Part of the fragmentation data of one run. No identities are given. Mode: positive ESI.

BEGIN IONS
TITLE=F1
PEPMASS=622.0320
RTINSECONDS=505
622.032 100
540.008 13
558.019 5
477.991 5
393.974 2
475.996 2
455.991 2
541.010 2
415.974 2
413.979 1
331.955 1
457.984 1
351.960 1
373.965 1
289.945 1
287.948 1
353.957 1
559.029 1
395.970 1
290.930 1
END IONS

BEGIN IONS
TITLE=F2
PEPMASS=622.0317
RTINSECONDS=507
622.031 100
540.008 13
477.991 5
558.018 4
393.971 3
475.995 3
455.988 2
413.978 2
415.975 2
541.011 1
331.956 1
351.960 1
289.945 1
457.986 1
269.939 1
478.987 1
353.955 1
559.023 1
END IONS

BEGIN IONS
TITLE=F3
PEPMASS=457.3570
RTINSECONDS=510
455.352 100
421.348 53
457.353 28
437.343 17
439.358 13
422.350 11
215.145 11
149.134 7
403.339 7
438.346 7
440.366 7
189.166 6
133.099 6
193.158 6
187.151 5
175.148 4
121.104 4
419.331 4
233.193 4
135.118 4
119.085 3
173.132 3
END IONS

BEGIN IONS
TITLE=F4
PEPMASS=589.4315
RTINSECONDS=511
589.431 100
411.365 39
412.370 10
587.393 3
393.354 3
334.242 2
429.376 2
395.213 1
95.085 1
587.308 1
END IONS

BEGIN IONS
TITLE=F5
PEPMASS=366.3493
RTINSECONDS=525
296.333 100
366.349 97
297.334 24
364.329 9
298.342 4
END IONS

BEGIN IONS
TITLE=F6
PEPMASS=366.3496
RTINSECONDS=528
296.332 100
366.349 64
297.333 14
364.332 12
END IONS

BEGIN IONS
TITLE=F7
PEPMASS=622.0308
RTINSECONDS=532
622.031 100
540.007 10
477.991 4
558.017 4
475.995 2
393.972 2
455.989 2
541.010 2
413.978 2
415.974 1
331.954 1
351.960 1
289.944 1
457.983 1
END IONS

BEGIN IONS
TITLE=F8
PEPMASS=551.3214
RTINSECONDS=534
551.321 100
449.255 11
477.247 10
495.263 9
276.157 8
549.377 6
217.121 6
478.255 5
451.278 5
313.206 5
235.134 5
331.190 5
351.289 5
421.189 5
223.066 4
250.179 4
END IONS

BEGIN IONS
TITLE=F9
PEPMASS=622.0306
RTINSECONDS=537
622.031 100
540.007 11
477.991 4
558.018 4
475.993 3
393.971 2
415.973 2
413.976 2
455.988 2
541.010 2
331.955 1
351.962 1
457.985 1
289.944 1
559.020 1
478.988 1
353.955 1
END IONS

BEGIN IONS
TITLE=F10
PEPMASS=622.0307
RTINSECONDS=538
622.031 100
540.007 11
477.991 4
558.018 4
475.996 2
393.971 2
455.989 2
415.974 2
413.977 2
541.011 2
331.954 1
351.961 1
289.943 1
457.985 1
355.196 1
353.956 1
559.021 1
349.965 1
395.967 1
END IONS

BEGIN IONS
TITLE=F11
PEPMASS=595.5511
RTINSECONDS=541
595.551 100
577.538 10
593.418 7
578.552 5
593.345 4
313.293 4
592.457 3
337.091 3
592.342 3
END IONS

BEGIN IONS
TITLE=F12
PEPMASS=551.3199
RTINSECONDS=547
551.322 100
549.377 26
449.251 11
495.258 10
477.250 6
378.237 5
451.265 5
322.166 5
421.186 4
END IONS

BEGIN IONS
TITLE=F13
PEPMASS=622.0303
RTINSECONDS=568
622.030 100
540.007 12
477.990 4
558.017 4
475.993 3
393.972 2
455.989 2
413.977 2
415.972 2
541.010 1
331.955 1
351.960 1
289.943 1
457.983 1
395.968 1
478.986 1
END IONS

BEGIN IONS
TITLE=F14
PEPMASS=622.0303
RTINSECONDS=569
622.030 100
540.007 11
477.992 5
558.017 4
475.995 2
393.970 2
455.989 2
541.010 2
415.973 2
413.977 2
331.955 1
351.961 1
289.944 1
457.983 1
353.957 1
395.966 1
END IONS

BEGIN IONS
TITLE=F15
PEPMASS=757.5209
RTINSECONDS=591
757.521 100
755.558 10
184.073 6
357.271 5
365.142 3
429.382 3
754.581 3
END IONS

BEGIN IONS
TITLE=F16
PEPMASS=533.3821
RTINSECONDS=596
533.383 100
531.380 5
END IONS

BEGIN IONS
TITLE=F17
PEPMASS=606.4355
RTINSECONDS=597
322.166 100
276.157 30
606.440 26
434.288 25
304.156 23
323.170 17
546.422 14
277.166 10
388.288 8
189.126 8
603.419 7
305.159 7
435.290 7
192.066 6
604.456 5
547.427 5
95.087 5
258.149 5
416.277 5
263.129 4
216.136 4
END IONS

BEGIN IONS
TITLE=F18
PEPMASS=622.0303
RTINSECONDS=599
622.030 100
540.007 11
477.990 5
558.018 5
475.993 3
393.971 2
455.989 2
413.976 2
415.974 2
541.009 1
331.953 1
351.961 1
559.020 1
289.944 1
457.983 1
291.938 1
353.955 1
373.964 1
END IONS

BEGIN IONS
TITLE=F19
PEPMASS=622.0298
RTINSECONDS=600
622.030 100
540.007 11
477.991 4
558.018 4
475.994 2
393.971 2
455.987 2
541.010 1
413.977 1
415.973 1
331.954 1
351.960 1
457.982 1
289.944 1
353.957 1
478.993 1
559.019 1
329.960 1
END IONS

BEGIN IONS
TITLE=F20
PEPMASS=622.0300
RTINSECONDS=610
622.030 100
540.007 13
477.990 5
558.017 5
475.994 3
393.971 3
455.988 3
413.977 2
541.009 2
415.973 2
331.953 1
351.961 1
289.942 1
457.986 1
478.990 1
353.956 1
291.938 1
559.022 1
391.977 1
END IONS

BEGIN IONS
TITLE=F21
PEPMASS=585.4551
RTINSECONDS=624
411.362 100
412.366 38
558.014 11
583.452 7
301.146 5
154.085 5
413.373 5
317.163 4
172.098 4
397.352 4
END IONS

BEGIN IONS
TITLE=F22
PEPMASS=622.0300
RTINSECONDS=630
622.030 100
540.007 13
477.989 5
558.017 5
475.995 3
393.970 3
455.987 2
415.972 2
413.978 2
541.011 2
331.953 1
351.960 1
289.944 1
457.984 1
478.989 1
353.956 1
373.964 1
349.962 1
END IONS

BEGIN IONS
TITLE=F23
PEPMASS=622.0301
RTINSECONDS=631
622.030 100
540.007 11
477.991 5
558.017 4
393.971 3
475.994 3
455.988 2
415.973 2
413.977 2
541.010 1
331.956 1
351.960 1
289.943 1
457.987 1
395.967 1
353.954 1
559.020 1
478.986 1
373.964 1
END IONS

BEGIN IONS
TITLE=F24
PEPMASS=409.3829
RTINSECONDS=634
149.131 100
159.116 100
133.102 94
409.378 92
187.147 87
123.117 80
121.100 80
147.116 78
137.132 76
145.100 67
109.101 62
135.118 60
173.133 57
157.099 56
161.132 55
95.085 54
175.148 51
189.164 49
107.083 48
81.072 48
191.181 43
175.113 41
END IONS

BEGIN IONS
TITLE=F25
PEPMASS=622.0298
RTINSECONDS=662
622.030 100
540.006 12
477.989 5
558.018 4
475.994 3
393.971 2
455.987 2
415.973 2
413.977 2
541.008 1
351.960 1
331.953 1
289.943 1
478.988 1
457.983 1
291.939 1
395.966 1
559.017 1
END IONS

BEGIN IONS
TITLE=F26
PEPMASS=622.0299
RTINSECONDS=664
622.029 100
540.006 12
477.988 5
558.018 4
475.993 3
393.970 2
455.989 2
413.976 2
415.972 2
541.009 1
331.952 1
351.961 1
289.944 1
457.981 1
478.989 1
353.954 1
291.939 1
395.965 1
559.022 1
END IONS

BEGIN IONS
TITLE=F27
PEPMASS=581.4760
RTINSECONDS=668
581.476 100
262.253 20
558.014 6
280.263 6
474.315 5
263.251 5
530.376 5
250.256 3
END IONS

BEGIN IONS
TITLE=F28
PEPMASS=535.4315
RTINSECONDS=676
264.268 100
282.278 51
252.267 15
265.275 11
119.086 9
281.296 9
336.803 9
426.799 8
283.285 8
307.112 8
133.103 8
177.161 7
121.103 7
95.084 7
520.505 6
197.132 6
199.149 6
211.146 5
254.248 5
END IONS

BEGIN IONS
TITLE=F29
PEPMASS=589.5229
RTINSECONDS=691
310.311 100
327.337 42
255.233 19
528.397 17
527.389 16
309.327 14
311.314 14
558.012 8
256.233 7
END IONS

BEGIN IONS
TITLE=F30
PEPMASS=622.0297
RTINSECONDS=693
622.030 100
540.007 11
477.989 5
558.017 4
475.994 3
393.971 2
455.986 2
541.011 2
413.977 2
415.972 2
331.954 1
351.960 1
289.943 1
478.988 1
457.984 1
333.951 1
395.970 1
559.023 1
353.955 1
END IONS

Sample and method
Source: Homo sapiens
Acquired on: maXis
Preparation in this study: Standard methanol extraction of feces; C18 reversed-phase UHPLC; Bruker maXis Impact Q-TOF, positive mode LC-MS/MS.
Study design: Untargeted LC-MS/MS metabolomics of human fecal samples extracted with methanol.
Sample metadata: material: feces; method: C18 RP-UHPLC, positive mode, maXis Impact; extract: methanol
Project: DDW fecal samples
Accession: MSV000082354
